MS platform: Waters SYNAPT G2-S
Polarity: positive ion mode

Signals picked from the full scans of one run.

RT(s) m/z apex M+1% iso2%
156 670.5523 3.8e2 - -
159 113.9403 2.5e2 - -
164 574.2207 1.4e3 31 -
164 791.6004 5.4e2 - -
164 192.9330 2.4e2 - -
168 271.1152 1.3e3 - -
168 179.9906 4.9e2 - -
168 133.0644 3.6e2 - -
172 585.2092 5.2e2 - -
172 213.8878 4.5e2 - -
172 182.0570 3.8e2 - -
172 589.6861 3.7e2 - -
172 177.9576 2.5e2 - -
172 838.2305 2.4e2 - -
176 778.3890 8.0e2 - -
176 667.1828 6.8e2 - -
176 849.8438 6.5e2 - -
176 158.1177 3.0e2 - -
179 303.1774 1.5e3 - -
179 317.1192 1.2e3 - -
179 391.1914 1.0e3 - -
179 209.9390 6.5e2 - -
179 197.9150 5.4e2 - -
179 308.0897 2.8e2 - -
179 130.0494 2.7e2 - -
179 182.9615 2.3e2 - -
184 102.0131 6.6e2 - -
184 219.9287 4.5e2 - -
184 135.9916 4.3e2 - -
184 381.0769 4.1e2 - -
184 119.0870 2.2e2 - -
187 421.2381 1.6e3 - -
187 317.1562 1.2e3 - -
187 266.9137 4.7e2 - -
187 156.0420 4.6e2 - -
187 282.2207 3.9e2 - -
187 192.9296 3.9e2 - -
187 195.9297 3.4e2 - -
187 258.8848 2.4e2 - -
187 606.1976 1.8e2 - -
192 251.8999 3.8e2 - -
192 246.8941 2.7e2 - -
192 291.8648 2.4e2 - -
196 347.2022 2.6e3 - -
196 170.0963 1.3e3 - -
196 849.3392 1.2e3 - -
196 269.9114 1.1e3 - -
196 237.9391 3.8e2 - -
196 365.1079 3.4e2 - -
196 193.1306 2.8e2 - -
200 699.0390 1.1e3 - -
200 117.9594 8.3e2 - -
200 247.8910 5.6e2 - -
200 217.8603 4.4e2 - -
200 174.9371 3.2e2 - -
200 164.9210 2.4e2 - -
204 271.1512 1.0e3 - -
204 196.9120 6.4e2 - -
204 234.8634 3.7e2 - -
207 361.1822 1.1e3 - -
207 137.9642 4.6e2 - -
207 210.9316 2.1e2 - -
207 127.9785 1.6e2 - -
207 101.9763 1.5e2 - -
212 118.0655 9.9e2 - -
212 269.9067 8.0e2 - -
212 225.9111 3.1e2 - -
215 391.2283 1.3e3 - -
215 166.9578 4.7e2 - -
215 291.8572 4.2e2 - -
215 114.9645 3.6e2 - -
215 331.8833 2.9e2 - -
215 367.8269 1.7e2 - -
220 214.9176 4.6e2 - -
220 207.0977 3.3e2 - -
220 124.0868 2.5e2 - -
220 177.9487 1.9e2 - -
220 128.9716 1.6e2 - -
224 243.8840 3.4e2 - -
224 313.8814 2.5e2 - -
228 405.2083 6.5e2 - -
228 138.9635 6.2e2 - -
228 275.8882 3.5e2 - -
228 258.8881 3.4e2 - -
228 251.9064 3.0e2 - -
228 182.9326 2.3e2 - -
232 184.8850 1.4e3 - -
232 317.1919 5.2e2 - -
232 218.8671 3.1e2 - -
232 222.9560 2.4e2 - -
232 285.8820 2.3e2 - -
232 133.0640 2.2e2 - -
232 112.9767 2.0e2 - -
232 217.8845 1.9e2 - -
232 178.1223 1.9e2 - -
235 250.8992 1.8e3 - -
235 291.8614 4.8e2 - -
235 143.9596 4.4e2 - -
235 512.5722 4.2e2 - -
235 288.8606 4.1e2 - -
